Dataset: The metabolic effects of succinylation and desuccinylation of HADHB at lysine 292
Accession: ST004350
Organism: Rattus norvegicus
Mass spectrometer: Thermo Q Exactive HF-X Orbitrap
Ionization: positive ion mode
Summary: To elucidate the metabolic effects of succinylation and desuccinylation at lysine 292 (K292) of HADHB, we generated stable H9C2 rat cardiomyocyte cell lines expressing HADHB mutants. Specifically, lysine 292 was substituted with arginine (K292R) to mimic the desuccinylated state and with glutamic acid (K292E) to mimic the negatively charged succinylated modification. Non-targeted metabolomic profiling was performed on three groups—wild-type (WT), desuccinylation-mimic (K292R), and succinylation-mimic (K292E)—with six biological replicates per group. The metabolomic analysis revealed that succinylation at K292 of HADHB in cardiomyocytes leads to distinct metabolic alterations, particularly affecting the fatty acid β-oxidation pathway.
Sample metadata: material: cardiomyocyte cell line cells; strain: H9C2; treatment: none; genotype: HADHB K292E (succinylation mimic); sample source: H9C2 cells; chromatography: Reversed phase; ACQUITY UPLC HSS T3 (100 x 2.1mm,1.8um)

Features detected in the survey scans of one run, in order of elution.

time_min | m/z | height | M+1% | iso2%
0.06 | 85.077 | 2.6e6 | - | -
0.18 | 84.045 | 4.4e6 | - | -
0.32 | 85.051 | 8.2e5 | - | -
0.49 | 132.537 | 6.8e5 | - | -
0.53 | 352.123 | 7.8e5 | - | -
0.58 | 80.050 | 8.8e6 | - | -
0.58 | 123.041 | 3.9e6 | - | -
0.58 | 95.044 | 2.3e6 | - | -
0.58 | 184.046 | 2.3e6 | - | -
0.58 | 94.546 | 2.0e6 | - | -
0.58 | 135.434 | 1.6e6 | - | -
0.58 | 100.025 | 1.4e6 | - | -
0.58 | 132.579 | 1.2e6 | - | -
0.58 | 129.594 | 1.1e6 | - | -
0.58 | 166.618 | 9.8e5 | - | -
0.58 | 213.983 | 8.0e5 | - | -
0.58 | 174.953 | 7.4e5 | - | -
0.58 | 208.120 | 7.4e5 | - | -
0.60 | 195.006 | 9.8e6 | - | -
0.60 | 82.538 | 7.0e6 | - | -
0.60 | 343.144 | 4.0e6 | 38 | -
0.60 | 306.137 | 3.7e6 | - | -
0.60 | 377.676 | 3.1e6 | 40 | -
0.60 | 458.703 | 3.1e6 | 47 | -
0.60 | 153.979 | 3.1e6 | - | -
0.60 | 158.785 | 3.1e6 | - | -
0.60 | 153.011 | 2.9e6 | - | -
0.60 | 229.027 | 2.9e6 | - | -
0.60 | 169.978 | 2.8e6 | - | -
0.60 | 109.023 | 2.6e6 | - | -
0.60 | 215.994 | 2.4e6 | - | -
0.60 | 142.035 | 2.3e6 | - | -
0.60 | 138.107 | 2.1e6 | - | -
0.60 | 145.608 | 2.0e6 | - | -
0.60 | 152.995 | 1.8e6 | - | -
0.60 | 238.028 | 1.4e6 | - | -
0.60 | 97.515 | 1.2e6 | - | -
0.60 | 109.597 | 1.2e6 | - | -
0.60 | 124.025 | 1.1e6 | - | -
0.60 | 225.072 | 8.6e5 | - | -
0.60 | 179.591 | 8.3e5 | - | -
0.60 | 171.990 | 7.5e5 | - | -
0.60 | 391.674 | 7.3e5 | - | -
0.60 | 179.107 | 6.8e5 | - | -
0.61 | 200.765 | 6.7e6 | - | -
0.61 | 171.100 | 1.5e6 | - | -
0.61 | 251.161 | 1.1e6 | - | -
0.61 | 75.092 | 9.5e5 | - | -
0.62 | 360.957 | 9.9e6 | - | -
0.62 | 524.962 | 6.3e6 | - | -
0.62 | 205.438 | 6.0e6 | 38 | -
0.62 | 442.960 | 5.6e6 | - | -
0.62 | 135.003 | 4.5e6 | - | -
0.62 | 160.181 | 1.9e6 | - | -
0.62 | 80.948 | 1.7e6 | - | -
0.63 | 156.077 | 5.6e6 | - | -
0.63 | 240.449 | 5.3e6 | - | -
0.63 | 263.146 | 4.4e6 | - | -
0.63 | 140.068 | 3.8e6 | - | -
0.63 | 299.010 | 3.5e6 | - | -
0.63 | 441.299 | 1.2e6 | - | -
0.65 | 761.515 | 8.9e6 | - | -
0.65 | 858.993 | 4.6e6 | - | -
0.65 | 418.989 | 3.9e6 | - | -
0.65 | 195.099 | 3.7e6 | - | -
0.65 | 156.042 | 2.2e6 | - | -
0.65 | 93.667 | 2.2e6 | - | -
0.65 | 251.126 | 2.0e6 | - | -
0.66 | 120.966 | 9.0e6 | - | -
0.66 | 254.983 | 7.9e6 | - | -
0.66 | 191.076 | 6.6e6 | - | -
0.66 | 75.444 | 5.1e6 | - | -
0.66 | 556.511 | 5.1e6 | - | -
0.66 | 87.748 | 4.0e6 | - | -
0.66 | 325.160 | 4.0e6 | - | -
0.66 | 500.992 | 4.0e6 | - | -
0.66 | 128.748 | 4.0e6 | - | -
0.66 | 84.556 | 3.7e6 | - | -
0.66 | 810.005 | 3.7e6 | - | -
0.66 | 940.999 | 3.6e6 | - | -
0.66 | 177.061 | 3.5e6 | - | -
0.66 | 87.752 | 3.4e6 | - | -
0.66 | 519.091 | 3.3e6 | - | -
0.66 | 108.253 | 3.0e6 | - | -
0.66 | 75.447 | 3.0e6 | - | -
0.66 | 273.080 | 2.7e6 | - | -
0.66 | 84.559 | 2.6e6 | - | -
0.66 | 468.102 | 2.5e6 | - | -
0.66 | 336.986 | 2.4e6 | - | -
0.66 | 541.124 | 2.3e6 | - | -
0.66 | 185.042 | 2.2e6 | - | -
0.66 | 283.014 | 2.0e6 | - | -
0.66 | 228.129 | 2.0e6 | - | -
0.66 | 201.089 | 1.6e6 | - | -
0.66 | 217.082 | 1.5e6 | - | -
0.67 | 555.969 | 8.7e6 | - | -
0.67 | 239.161 | 8.7e6 | - | -
0.67 | 130.087 | 6.4e6 | - | -
0.67 | 133.097 | 4.8e6 | - | -
0.67 | 169.095 | 3.6e6 | - | -
